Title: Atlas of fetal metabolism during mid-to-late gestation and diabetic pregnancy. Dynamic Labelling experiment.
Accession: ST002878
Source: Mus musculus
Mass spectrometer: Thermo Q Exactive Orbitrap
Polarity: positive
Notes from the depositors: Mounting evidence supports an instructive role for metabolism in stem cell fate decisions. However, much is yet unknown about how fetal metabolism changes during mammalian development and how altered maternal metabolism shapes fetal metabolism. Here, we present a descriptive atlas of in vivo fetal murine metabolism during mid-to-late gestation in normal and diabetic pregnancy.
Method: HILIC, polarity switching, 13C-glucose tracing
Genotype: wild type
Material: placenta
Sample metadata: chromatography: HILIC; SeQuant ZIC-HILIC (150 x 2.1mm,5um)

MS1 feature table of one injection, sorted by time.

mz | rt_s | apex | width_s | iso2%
271.117 | 230 | 5.8e3 | 35 | -
103.054 | 233 | 9.2e4 | 13 | -
158.109 | 233 | 5.7e4 | 22 | -
182.078 | 233 | 4.0e4 | 19 | -
143.070 | 233 | 3.9e4 | 26 | -
124.076 | 233 | 3.9e4 | 29 | -
96.081 | 233 | 3.8e4 | 16 | -
211.996 | 233 | 3.4e4 | 19 | -
115.063 | 233 | 2.9e4 | 16 | -
97.065 | 233 | 2.8e4 | 36 | -
245.058 | 233 | 2.8e4 | 26 | -
152.057 | 233 | 2.6e4 | 23 | -
200.091 | 233 | 2.5e4 | 29 | -
150.027 | 233 | 1.9e4 | 143 | -
192.069 | 233 | 1.7e4 | 13 | -
156.065 | 233 | 1.5e4 | 26 | -
168.032 | 233 | 1.5e4 | 16 | -
218.149 | 233 | 1.3e4 | 13 | -
376.196 | 233 | 1.0e4 | 48 | -
237.196 | 233 | 9.7e3 | 87 | -
235.075 | 233 | 7.4e3 | 51 | -
160.097 | 236 | 1.3e5 | 26 | -
328.138 | 236 | 9.4e4 | 29 | -
158.123 | 236 | 9.1e4 | 22 | -
144.065 | 236 | 7.5e4 | 38 | -
215.048 | 236 | 5.1e4 | 19 | -
255.145 | 236 | 4.8e4 | 32 | -
212.103 | 236 | 4.7e4 | 42 | -
214.064 | 236 | 3.9e4 | 23 | -
350.120 | 236 | 2.8e4 | 26 | -
181.053 | 236 | 2.7e4 | 23 | -
111.056 | 236 | 2.7e4 | 146 | -
334.158 | 236 | 2.5e4 | 19 | -
141.113 | 236 | 2.5e4 | 19 | -
325.153 | 236 | 2.3e4 | 13 | -
163.042 | 236 | 2.1e4 | 16 | -
240.142 | 236 | 1.9e4 | 123 | -
107.071 | 236 | 1.6e4 | 100 | -
226.180 | 236 | 1.2e4 | 120 | -
117.102 | 236 | 1.2e4 | 104 | -
314.178 | 236 | 9.6e3 | 55 | -
244.133 | 236 | 8.2e3 | 52 | -
241.154 | 240 | 1.7e5 | 45 | -
237.086 | 240 | 6.1e4 | 16 | -
159.114 | 240 | 5.5e4 | 16 | -
279.093 | 240 | 5.2e4 | 159 | -
255.133 | 240 | 2.8e4 | 22 | -
139.123 | 240 | 2.0e4 | 140 | -
159.065 | 240 | 1.9e4 | 25 | -
170.092 | 240 | 1.6e4 | 22 | -
248.149 | 240 | 1.5e4 | 23 | -
168.113 | 240 | 1.3e4 | 29 | -
217.118 | 240 | 1.3e4 | 81 | -
404.217 | 240 | 1.3e4 | 16 | -
371.023 | 240 | 1.3e4 | 80 | -
177.054 | 240 | 1.2e4 | 116 | -
336.180 | 240 | 9.5e3 | 29 | -
179.064 | 240 | 8.9e3 | 64 | -
370.185 | 240 | 7.4e3 | 32 | -
226.082 | 243 | 1.7e5 | 22 | -
250.050 | 243 | 1.5e5 | 156 | -
158.111 | 243 | 1.2e5 | 19 | -
158.112 | 243 | 1.1e5 | 16 | -
138.055 | 243 | 9.6e4 | 23 | -
229.154 | 243 | 8.8e4 | 26 | -
190.086 | 243 | 7.3e4 | 16 | -
212.105 | 243 | 6.9e4 | 100 | -
212.086 | 243 | 5.6e4 | 48 | -
158.126 | 243 | 4.0e4 | 22 | -
112.108 | 243 | 4.0e4 | 71 | -
167.083 | 243 | 4.0e4 | 16 | -
121.078 | 243 | 3.8e4 | 16 | -
631.802 | 243 | 3.6e4 | 16 | -
180.032 | 243 | 3.2e4 | 19 | -
548.295 | 243 | 2.7e4 | 16 | -
212.108 | 243 | 2.4e4 | 71 | -
158.107 | 243 | 2.3e4 | 19 | -
208.064 | 243 | 2.1e4 | 22 | -
288.155 | 243 | 2.0e4 | 22 | -
248.064 | 243 | 1.7e4 | 16 | -
158.130 | 243 | 1.5e4 | 16 | -
437.169 | 243 | 1.5e4 | 16 | -
113.119 | 243 | 1.2e4 | 49 | -
117.066 | 243 | 1.1e4 | 130 | -
258.133 | 243 | 9.5e3 | 26 | -
317.139 | 243 | 9.0e3 | 19 | -
79.055 | 243 | 8.4e3 | 19 | -
171.101 | 243 | 7.1e3 | 26 | -
112.125 | 243 | 7.1e3 | 39 | -
300.144 | 243 | 6.7e3 | 35 | -
194.084 | 246 | 1.6e5 | 146 | -
131.049 | 246 | 1.4e5 | 16 | -
95.061 | 246 | 1.2e5 | 165 | -
276.144 | 246 | 9.6e4 | 23 | -
210.050 | 246 | 9.5e4 | 19 | -
132.065 | 246 | 8.0e4 | 26 | -
298.114 | 246 | 7.1e4 | 19 | -
120.076 | 246 | 6.4e4 | 16 | -
166.094 | 246 | 6.2e4 | 13 | -
166.079 | 246 | 5.7e4 | 16 | -
107.049 | 246 | 4.8e4 | 19 | -
289.175 | 246 | 4.8e4 | 29 | -
120.085 | 246 | 4.0e4 | 16 | -
236.072 | 246 | 3.3e4 | 149 | -
158.154 | 246 | 2.9e4 | 143 | -
113.109 | 246 | 2.7e4 | 16 | -
244.063 | 246 | 2.2e4 | 19 | -
113.035 | 246 | 1.8e4 | 16 | -
115.123 | 246 | 1.6e4 | 80 | -
102.047 | 246 | 1.6e4 | 13 | -
208.118 | 246 | 1.4e4 | 19 | -
272.258 | 246 | 1.3e4 | 19 | -
156.077 | 246 | 1.2e4 | 74 | -
153.127 | 246 | 8.8e3 | 19 | -
101.060 | 246 | 8.3e3 | 83 | -
300.174 | 249 | 5.2e4 | 25 | -
277.199 | 249 | 4.0e4 | 146 | -
168.102 | 249 | 2.5e4 | 36 | -
209.068 | 249 | 2.0e4 | 36 | -
282.164 | 249 | 1.6e4 | 23 | -
154.044 | 249 | 1.5e4 | 26 | -
290.268 | 249 | 1.4e4 | 133 | -
322.156 | 249 | 1.3e4 | 22 | -
201.087 | 249 | 9.6e3 | 26 | -
422.183 | 249 | 8.6e3 | 22 | -
166.107 | 249 | 8.4e3 | 26 | -
213.112 | 249 | 8.1e3 | 13 | -
159.076 | 249 | 6.4e3 | 39 | -
246.144 | 252 | 3.8e4 | 35 | -
139.098 | 252 | 2.9e4 | 16 | -
293.170 | 252 | 2.0e4 | 23 | -
361.138 | 252 | 1.9e4 | 29 | -
148.060 | 252 | 1.7e4 | 13 | -
374.105 | 252 | 1.6e4 | 13 | -
227.139 | 252 | 1.2e4 | 29 | -
413.122 | 252 | 1.1e4 | 19 | -
316.102 | 252 | 8.0e3 | 19 | -
190.107 | 256 | 1.6e5 | 22 | -
172.097 | 256 | 1.0e5 | 22 | -
137.059 | 256 | 7.7e4 | 22 | -
154.086 | 256 | 6.0e4 | 26 | -
173.081 | 256 | 5.3e4 | 22 | -
155.070 | 256 | 5.0e4 | 22 | -
316.136 | 256 | 5.0e4 | 29 | -
109.065 | 256 | 4.0e4 | 26 | -
400.243 | 256 | 3.7e4 | 136 | -
129.102 | 256 | 3.2e4 | 13 | -
211.101 | 256 | 2.9e4 | 23 | -
372.201 | 256 | 2.1e4 | 29 | -
256.088 | 256 | 2.0e4 | 19 | -
234.185 | 256 | 1.7e4 | 136 | -
334.112 | 256 | 1.3e4 | 16 | -
352.123 | 256 | 9.5e3 | 16 | -
200.128 | 259 | 1.5e5 | 23 | -
338.341 | 259 | 5.5e4 | 159 | -
164.037 | 259 | 4.0e4 | 10 | -
146.027 | 259 | 3.7e4 | 13 | -
240.109 | 259 | 3.6e4 | 16 | -
110.035 | 259 | 3.5e4 | 16 | -
330.059 | 259 | 3.3e4 | 16 | -
148.097 | 259 | 2.9e4 | 16 | -
320.206 | 259 | 1.9e4 | 20 | -
292.035 | 259 | 1.7e4 | 32 | -
89.060 | 259 | 1.2e4 | 130 | -
112.099 | 259 | 8.9e3 | 61 | -
362.085 | 262 | 8.3e4 | 20 | -
137.050 | 262 | 8.2e4 | 16 | -
175.001 | 262 | 7.4e4 | 16 | -
295.066 | 262 | 5.0e4 | 13 | -
445.164 | 262 | 3.8e4 | 39 | -
217.068 | 262 | 3.6e4 | 23 | -
144.083 | 262 | 3.6e4 | 16 | -
84.080 | 262 | 3.4e4 | 9 | -
405.199 | 262 | 2.6e4 | 26 | -
109.076 | 262 | 1.8e4 | 139 | -
268.140 | 265 | 1.7e5 | 16 | -
204.044 | 265 | 1.7e5 | 17 | -
228.097 | 265 | 1.6e5 | 17 | -
287.196 | 265 | 4.5e4 | 17 | -
140.071 | 265 | 2.4e4 | 16 | -
187.126 | 265 | 1.7e4 | 136 | -
160.025 | 265 | 1.5e4 | 13 | -
116.070 | 269 | 1.6e5 | 17 | -
144.094 | 269 | 1.2e5 | 13 | -
514.311 | 269 | 7.4e4 | 17 | -
158.081 | 269 | 5.6e4 | 23 | -
84.081 | 269 | 4.0e4 | 20 | -
321.041 | 269 | 2.9e4 | 13 | -
157.097 | 269 | 1.7e4 | 68 | -
136.076 | 272 | 1.6e5 | 13 | -
319.139 | 272 | 1.2e5 | 20 | -
146.060 | 272 | 9.8e4 | 13 | -
76.076 | 272 | 6.9e4 | 13 | -
94.065 | 272 | 6.3e4 | 13 | -
133.099 | 272 | 3.1e4 | 17 | -
370.233 | 272 | 2.2e4 | 17 | -
95.086 | 276 | 9.4e4 | 13 | -
186.123 | 276 | 5.9e4 | 71 | -
120.045 | 276 | 5.3e4 | 13 | -
313.143 | 276 | 4.9e4 | 140 | -
221.092 | 276 | 3.7e4 | 17 | -
184.057 | 279 | 1.1e5 | 13 | -
198.087 | 279 | 9.7e4 | 13 | -
324.128 | 279 | 5.8e4 | 10 | -
85.028 | 282 | 1.6e5 | 12 | -
176.091 | 291 | 1.1e5 | 19 | -
112.116 | 291 | 5.9e4 | 171 | -
218.138 | 297 | 1.5e5 | 31 | -
102.055 | 297 | 1.2e5 | 25 | -
176.128 | 303 | 1.8e5 | 16 | -
144.081 | 303 | 1.4e5 | 13 | -
95.086 | 303 | 1.0e5 | 46 | -
282.279 | 303 | 8.6e4 | 49 | -
280.138 | 307 | 1.8e5 | 16 | -
159.092 | 307 | 1.2e5 | 13 | -
119.016 | 307 | 1.1e5 | 10 | -
130.159 | 307 | 8.5e4 | 24 | -
302.120 | 307 | 5.4e4 | 13 | -
286.158 | 307 | 4.1e4 | 10 | -
186.112 | 310 | 1.5e5 | 17 | -
239.139 | 310 | 1.0e5 | 66 | -
95.061 | 310 | 1.0e5 | 30 | -
275.160 | 310 | 7.9e4 | 17 | -
129.066 | 310 | 5.0e4 | 13 | -
279.093 | 310 | 4.9e4 | 63 | -
174.112 | 310 | 4.6e4 | 13 | -
199.063 | 310 | 4.4e4 | 13 | -
86.061 | 310 | 4.3e4 | 46 | -
162.076 | 310 | 4.3e4 | 24 | -
227.064 | 310 | 4.3e4 | 17 | -
152.047 | 310 | 4.1e4 | 63 | -
217.118 | 310 | 3.3e4 | 17 | -
277.199 | 310 | 3.2e4 | 63 | -
251.069 | 310 | 3.0e4 | 10 | -
193.133 | 310 | 3.0e4 | 59 | -
114.055 | 310 | 2.2e4 | 20 | -
147.076 | 310 | 2.1e4 | 13 | -
205.082 | 310 | 1.9e4 | 10 | -
202.107 | 310 | 1.4e4 | 17 | -
296.258 | 310 | 1.4e4 | 56 | -
226.107 | 310 | 1.3e4 | 56 | -
110.060 | 310 | 1.3e4 | 56 | -
192.050 | 310 | 1.2e4 | 37 | -
391.283 | 310 | 1.2e4 | 56 | -
204.086 | 313 | 1.0e5 | 37 | -
244.079 | 313 | 8.3e4 | 37 | -
90.092 | 313 | 6.5e4 | 30 | -
186.076 | 313 | 5.2e4 | 37 | -
178.086 | 313 | 5.1e4 | 13 | -
232.117 | 313 | 3.7e4 | 20 | -
221.092 | 313 | 2.7e4 | 17 | -
367.149 | 313 | 2.5e4 | 13 | -
246.133 | 313 | 2.4e4 | 24 | -
123.055 | 313 | 2.0e4 | 56 | -
168.065 | 313 | 1.8e4 | 40 | -
187.126 | 313 | 1.4e4 | 53 | -
97.029 | 313 | 1.2e4 | 13 | -
142.123 | 313 | 1.2e4 | 56 | -
212.128 | 313 | 1.1e4 | 46 | -
139.112 | 313 | 9.5e3 | 33 | -
227.102 | 313 | 7.1e3 | 33 | -
157.061 | 316 | 1.3e5 | 13 | -
455.179 | 316 | 6.5e4 | 17 | -
184.071 | 316 | 4.4e4 | 13 | -
111.056 | 316 | 3.7e4 | 37 | -
120.066 | 316 | 3.3e4 | 27 | -
405.199 | 316 | 2.2e4 | 20 | -
113.048 | 316 | 1.9e4 | 17 | -
150.027 | 316 | 1.8e4 | 56 | -
158.081 | 316 | 1.5e4 | 56 | -
194.102 | 316 | 1.4e4 | 13 | -
310.149 | 316 | 1.3e4 | 13 | -
254.100 | 316 | 1.1e4 | 13 | -
121.966 | 316 | 1.1e4 | 20 | -
256.103 | 316 | 9.7e3 | 13 | -
290.159 | 316 | 8.7e3 | 20 | -
147.080 | 316 | 8.1e3 | 27 | -
144.927 | 316 | 7.6e3 | 17 | -
327.007 | 316 | 6.0e3 | 37 | -
261.144 | 320 | 1.6e5 | 17 | -
130.086 | 320 | 1.1e5 | 10 | -
266.074 | 320 | 8.8e4 | 17 | -
88.076 | 320 | 8.7e4 | 17 | -
144.982 | 320 | 7.4e4 | 63 | -
487.177 | 320 | 7.2e4 | 14 | -
213.123 | 320 | 4.1e4 | 46 | -
146.980 | 320 | 3.1e4 | 59 | -
182.048 | 320 | 2.4e4 | 17 | -
221.113 | 320 | 2.3e4 | 20 | -
174.998 | 320 | 1.7e4 | 17 | -
96.089 | 320 | 1.4e4 | 56 | -
159.065 | 320 | 1.4e4 | 17 | -
113.060 | 320 | 1.3e4 | 53 | -
114.066 | 320 | 1.2e4 | 56 | -
166.975 | 320 | 1.2e4 | 56 | -
177.076 | 320 | 1.2e4 | 17 | -
361.139 | 320 | 1.1e4 | 14 | -
80.021 | 320 | 1.1e4 | 53 | -
220.117 | 320 | 1.1e4 | 23 | -
144.993 | 320 | 9.9e3 | 33 | -
282.048 | 320 | 9.5e3 | 14 | -
339.344 | 320 | 8.8e3 | 53 | -
108.081 | 320 | 8.7e3 | 30 | -
242.138 | 320 | 8.5e3 | 27 | -
149.060 | 320 | 8.1e3 | 24 | -
448.085 | 320 | 7.9e3 | 14 | -
127.075 | 320 | 7.5e3 | 33 | -
244.932 | 320 | 6.9e3 | 17 | -
172.110 | 320 | 6.4e3 | 17 | -
211.169 | 320 | 5.9e3 | 24 | -
110.105 | 320 | 5.8e3 | 14 | -
170.129 | 320 | 4.9e3 | 17 | -
188.128 | 323 | 1.4e5 | 17 | -
194.048 | 323 | 1.2e5 | 24 | -
154.097 | 323 | 9.3e4 | 17 | -
74.024 | 323 | 5.3e4 | 17 | -
204.134 | 323 | 5.0e4 | 20 | -
295.128 | 323 | 5.0e4 | 17 | -
294.181 | 323 | 3.9e4 | 20 | -
280.159 | 323 | 3.8e4 | 17 | -
146.027 | 323 | 3.2e4 | 20 | -
310.139 | 323 | 2.8e4 | 24 | -
228.123 | 323 | 2.6e4 | 33 | -
256.129 | 323 | 2.4e4 | 17 | -
180.102 | 323 | 2.3e4 | 24 | -
216.030 | 323 | 1.7e4 | 24 | -
176.037 | 323 | 1.5e4 | 27 | -
158.027 | 323 | 1.5e4 | 20 | -
173.117 | 323 | 1.4e4 | 40 | -
156.065 | 323 | 1.4e4 | 24 | -
166.107 | 323 | 1.4e4 | 17 | -
396.915 | 323 | 1.3e4 | 56 | -
283.124 | 323 | 1.2e4 | 21 | -
161.096 | 323 | 1.2e4 | 40 | -
192.102 | 323 | 1.1e4 | 14 | -
238.118 | 323 | 9.8e3 | 14 | -
322.186 | 323 | 9.6e3 | 14 | -
107.086 | 323 | 8.9e3 | 33 | -
171.138 | 323 | 6.8e3 | 37 | -
224.127 | 323 | 6.6e3 | 23 | -
111.092 | 323 | 5.1e3 | 33 | -
267.058 | 327 | 1.5e5 | 17 | -
170.117 | 327 | 3.0e4 | 59 | -
228.195 | 327 | 2.9e4 | 56 | -
257.124 | 327 | 2.4e4 | 24 | -
245.076 | 327 | 1.7e4 | 13 | -
438.270 | 327 | 1.1e4 | 24 | -
184.133 | 327 | 1.0e4 | 33 | -
219.174 | 327 | 8.6e3 | 46 | -
144.138 | 327 | 7.6e3 | 27 | -
140.107 | 327 | 7.6e3 | 33 | -
102.128 | 327 | 6.9e3 | 30 | -
236.081 | 327 | 6.2e3 | 21 | -
174.039 | 330 | 1.3e5 | 17 | -
88.076 | 330 | 8.6e4 | 13 | -
227.113 | 330 | 5.7e4 | 17 | -
158.045 | 330 | 4.1e4 | 17 | -
230.138 | 330 | 2.7e4 | 24 | -
153.054 | 330 | 2.4e4 | 17 | -
175.022 | 330 | 2.2e4 | 17 | -
217.154 | 330 | 1.9e4 | 17 | -
190.013 | 330 | 1.9e4 | 17 | -
154.044 | 330 | 1.7e4 | 56 | -
445.138 | 330 | 1.5e4 | 17 | -
135.030 | 330 | 1.1e4 | 33 | -
578.272 | 330 | 9.4e3 | 27 | -
140.070 | 330 | 7.6e3 | 27 | -
401.247 | 330 | 7.0e3 | 33 | -
195.123 | 330 | 6.9e3 | 27 | -
298.273 | 330 | 6.8e3 | 27 | -
194.084 | 333 | 1.7e5 | 63 | -
216.098 | 333 | 1.6e5 | 16 | -
282.119 | 333 | 1.2e5 | 17 | -
198.124 | 333 | 1.2e5 | 16 | -
162.050 | 333 | 9.4e4 | 16 | -
118.091 | 333 | 9.1e4 | 20 | -
81.045 | 333 | 7.9e4 | 16 | -
118.090 | 333 | 7.7e4 | 13 | -
84.081 | 333 | 7.6e4 | 16 | -
193.094 | 333 | 7.6e4 | 46 | -
383.217 | 333 | 6.6e4 | 69 | -
119.084 | 333 | 5.0e4 | 16 | -
196.097 | 333 | 4.0e4 | 20 | -
175.071 | 333 | 3.8e4 | 13 | -
121.032 | 333 | 3.8e4 | 13 | -
109.076 | 333 | 3.7e4 | 23 | -
313.175 | 333 | 3.6e4 | 63 | -
96.081 | 333 | 3.3e4 | 13 | -
154.134 | 333 | 2.8e4 | 20 | -
118.092 | 333 | 2.7e4 | 17 | -
500.296 | 333 | 2.7e4 | 16 | -
257.074 | 333 | 2.5e4 | 13 | -
200.121 | 333 | 2.4e4 | 13 | -
197.053 | 333 | 2.4e4 | 13 | -
356.217 | 333 | 2.0e4 | 13 | -
244.111 | 333 | 1.8e4 | 13 | -
174.076 | 333 | 1.8e4 | 23 | -
209.068 | 333 | 1.7e4 | 43 | -
304.175 | 333 | 1.6e4 | 13 | -
125.071 | 333 | 1.5e4 | 50 | -
